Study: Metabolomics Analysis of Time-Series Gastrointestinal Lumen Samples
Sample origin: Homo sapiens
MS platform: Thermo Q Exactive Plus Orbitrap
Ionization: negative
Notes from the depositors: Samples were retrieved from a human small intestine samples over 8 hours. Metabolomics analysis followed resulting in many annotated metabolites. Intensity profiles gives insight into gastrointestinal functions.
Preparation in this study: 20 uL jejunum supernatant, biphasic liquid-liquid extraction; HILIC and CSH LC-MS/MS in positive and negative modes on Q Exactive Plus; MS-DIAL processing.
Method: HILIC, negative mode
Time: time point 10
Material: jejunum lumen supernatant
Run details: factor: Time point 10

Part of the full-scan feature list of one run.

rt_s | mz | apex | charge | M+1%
302 | 365.113 | 1.5e5 | 1 | 24
303 | 134.863 | 4.4e5 | - | -
303 | 281.087 | 2.0e5 | - | -
303 | 136.861 | 1.8e5 | - | -
304 | 132.866 | 6.4e5 | - | -
304 | 112.984 | 3.0e5 | - | -
304 | 268.638 | 2.5e5 | 2 | 29
304 | 538.283 | 2.3e5 | 1 | 34
304 | 478.315 | 1.4e5 | 1 | 31
304 | 165.018 | 1.3e5 | - | -
304 | 224.061 | 3.5e5 | 2 | 19
304 | 590.245 | 1.9e5 | 1 | 28
305 | 190.049 | 1.8e5 | - | -
305 | 212.055 | 1.1e5 | - | -
305 | 301.626 | 4.3e5 | 2 | 38
305 | 604.260 | 1.0e5 | 1 | 38
305 | 169.832 | 9.5e4 | - | -
305 | 258.097 | 4.8e5 | 1 | 14
305 | 289.067 | 2.5e5 | 1 | 11
305 | 61.987 | 1.5e5 | - | -
306 | 139.005 | 1.1e5 | - | -
306 | 479.300 | 1.6e5 | 1 | 31
306 | 279.038 | 1.3e5 | - | -
307 | 143.033 | 1.2e5 | - | -
307 | 112.984 | 2.8e5 | - | -
307 | 324.123 | 2.6e5 | - | -
307 | 261.630 | 1.2e5 | 2 | 31
307 | 555.298 | 3.1e5 | 1 | 34
307 | 139.005 | 9.0e4 | - | -
307 | 536.267 | 2.5e5 | 1 | 37
307 | 267.630 | 1.8e5 | 2 | 31
307 | 182.044 | 1.5e5 | - | -
307 | 224.055 | 1.5e5 | - | -
307 | 524.267 | 9.0e4 | 1 | 30
308 | 510.753 | 2.3e5 | 1 | 20
308 | 255.619 | 1.6e5 | 2 | 29
309 | 100.932 | 6.2e5 | - | -
309 | 498.278 | 2.9e5 | - | -
309 | 498.269 | 2.4e5 | - | -
309 | 224.061 | 3.5e5 | 2 | 24
